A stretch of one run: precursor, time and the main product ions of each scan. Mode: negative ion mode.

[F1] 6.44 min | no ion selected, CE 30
large: 59.0, 112.0, 540.1
small: 92.9, 94.9, 100.9, 103.0, 110.9, 117.0, 141.0, 157.0, 217.0, 541.1, 578.0

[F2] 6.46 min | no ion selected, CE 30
large: 59.0, 100.9, 112.0, 217.0, 540.0
small: 73.0, 92.9, 94.9, 99.9, 116.9, 118.9, 141.0, 157.0, 578.0

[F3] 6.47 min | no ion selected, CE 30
large: 59.0, 71.0, 92.9, 94.9, 108.9, 112.0, 127.0, 141.0, 157.0, 160.8, 162.8, 198.9, 217.0, 540.1

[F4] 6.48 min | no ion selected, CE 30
large: 59.0, 71.0, 100.9, 108.9, 112.0, 115.0, 116.9, 118.9, 133.0, 141.0, 157.0, 160.8, 162.8, 540.1

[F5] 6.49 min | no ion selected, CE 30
large: 59.0, 71.0, 112.0, 115.0, 133.0, 157.0, 160.8, 540.0
small: 92.9, 93.0, 127.0, 141.0, 164.8, 217.0

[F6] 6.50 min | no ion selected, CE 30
large: 59.0, 71.0, 73.0, 108.9, 112.0, 115.0, 133.0, 141.0, 160.8, 162.8
small: 92.9, 100.9, 133.9, 164.8

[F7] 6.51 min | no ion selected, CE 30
large: 59.0, 71.0, 115.0, 133.0, 160.8
small: 73.0, 89.0, 112.0, 113.0, 157.0, 162.8, 164.8, 171.0, 540.1

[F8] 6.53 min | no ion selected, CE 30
large: 71.0, 73.0, 115.0, 133.0
small: 59.0, 89.0, 112.0, 134.0, 155.0, 157.0, 160.8, 162.8, 171.0, 217.0

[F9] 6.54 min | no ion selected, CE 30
large: 71.0, 115.0, 133.0, 162.8
small: 59.0, 73.0, 89.0, 116.0, 153.0, 155.0, 157.0, 160.8, 171.0, 364.9

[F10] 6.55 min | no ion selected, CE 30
large: 71.0, 73.0, 115.0, 133.0
small: 59.0, 89.0, 112.0, 137.0, 153.0, 158.0, 160.8, 162.8, 171.0, 194.1

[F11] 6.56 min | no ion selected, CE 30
large: 71.0, 73.0, 115.0, 133.0
small: 59.0, 89.0, 116.0, 155.0, 160.8, 162.8, 171.0, 189.0, 194.1, 364.9

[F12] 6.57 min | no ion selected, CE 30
large: 71.0, 73.0, 115.0, 133.0, 194.1
small: 59.0, 116.0, 137.0, 155.0, 160.8, 162.8, 164.8, 171.0, 244.9

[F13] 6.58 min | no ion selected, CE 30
large: 71.0, 115.0, 133.0, 194.1
small: 59.0, 73.0, 89.0, 123.0, 150.1, 157.0, 160.8, 162.8, 164.8, 171.0

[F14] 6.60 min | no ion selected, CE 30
large: 71.0, 73.0, 115.0, 133.0, 160.8, 194.1
small: 59.0, 116.0, 123.0, 153.0, 155.0, 162.8, 164.8, 171.0

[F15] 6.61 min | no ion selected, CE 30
large: 59.0, 71.0, 115.0, 123.0, 133.0, 194.1
small: 73.0, 108.9, 122.0, 150.1, 153.0, 155.0, 160.8, 162.8

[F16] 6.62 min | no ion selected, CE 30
large: 59.0, 71.0, 73.0, 115.0, 133.0, 149.0, 160.8, 194.1
small: 123.0, 137.0, 150.0, 162.8, 164.8, 192.1

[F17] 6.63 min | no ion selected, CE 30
large: 59.0, 71.0, 115.0, 123.0, 133.0, 160.8, 194.1
small: 73.0, 122.0, 149.0, 150.1, 162.8, 171.0, 192.1

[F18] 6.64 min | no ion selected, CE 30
large: 59.0, 71.0, 115.0, 123.0, 133.0, 162.8, 194.1
small: 73.0, 141.0, 149.0, 150.1, 160.8, 171.0, 217.0

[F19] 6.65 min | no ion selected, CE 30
large: 59.0, 71.0, 115.0, 123.0, 133.0, 149.1, 160.8, 162.8, 194.1
small: 73.0, 141.0, 150.1, 153.0, 192.1

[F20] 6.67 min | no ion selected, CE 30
large: 59.0, 71.0, 73.0, 115.0, 123.0, 133.0, 141.0, 160.8, 162.8, 194.1
small: 137.0, 150.1, 157.0, 192.1

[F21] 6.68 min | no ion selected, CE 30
large: 59.0, 71.0, 115.0, 123.0, 133.0, 160.8, 162.8, 192.1, 194.1
small: 73.0, 129.0, 141.0, 149.0, 150.1

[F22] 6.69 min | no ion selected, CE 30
large: 59.0, 71.0, 73.0, 101.0, 115.0, 123.0, 129.0, 133.0, 149.0, 150.1, 160.8, 162.8, 194.1, 217.0

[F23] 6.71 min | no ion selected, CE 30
large: 59.0, 71.0, 85.0, 101.0, 115.0, 123.0, 129.0, 133.0, 147.0, 162.8, 169.0, 194.1
small: 160.8, 217.0

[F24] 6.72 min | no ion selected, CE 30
large: 59.0, 71.0, 85.0, 101.0, 103.0, 115.0, 123.0, 129.0, 133.0, 147.0, 160.8, 194.1
small: 112.0, 141.0

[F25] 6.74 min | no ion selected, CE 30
large: 59.0, 85.0, 101.0, 103.0, 115.0, 129.0, 133.0, 147.0, 160.8, 194.1
small: 71.0, 123.0, 141.0, 162.8

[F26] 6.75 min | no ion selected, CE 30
large: 59.0, 85.0, 101.0, 129.0, 133.0, 147.0, 160.8, 194.1
small: 71.0, 103.0, 115.0, 123.0, 162.8, 173.0

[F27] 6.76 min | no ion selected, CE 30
large: 59.0, 85.0, 101.0, 115.0, 129.0, 133.0, 160.8, 162.8
small: 110.9, 123.0, 147.0, 169.0, 185.0, 194.1

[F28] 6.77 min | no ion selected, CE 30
large: 59.0, 85.0, 92.9, 100.9, 101.0, 103.0, 129.0, 133.0, 141.0, 147.0, 160.8, 162.8, 194.1
small: 157.0

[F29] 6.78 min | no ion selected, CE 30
large: 59.0, 85.0, 101.0, 115.0, 129.0, 133.0, 160.8, 162.8, 173.0, 194.1
small: 71.0, 100.9, 147.0, 217.0

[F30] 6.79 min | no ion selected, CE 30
large: 59.0, 85.0, 92.9, 94.9, 100.9, 101.0, 115.0, 127.0, 129.0, 133.0, 141.0, 160.8, 162.8, 194.1

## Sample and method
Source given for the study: Drosophila melanogaster
Acquired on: Waters Xevo QTofMS
Run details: age: 7 days; straine: w1118; sex: male; organism: Drosophila melanogaster; genotype: wild-type
Dataset: Metabolomic analysis of lipt2 mutants in drosophila melanogaster
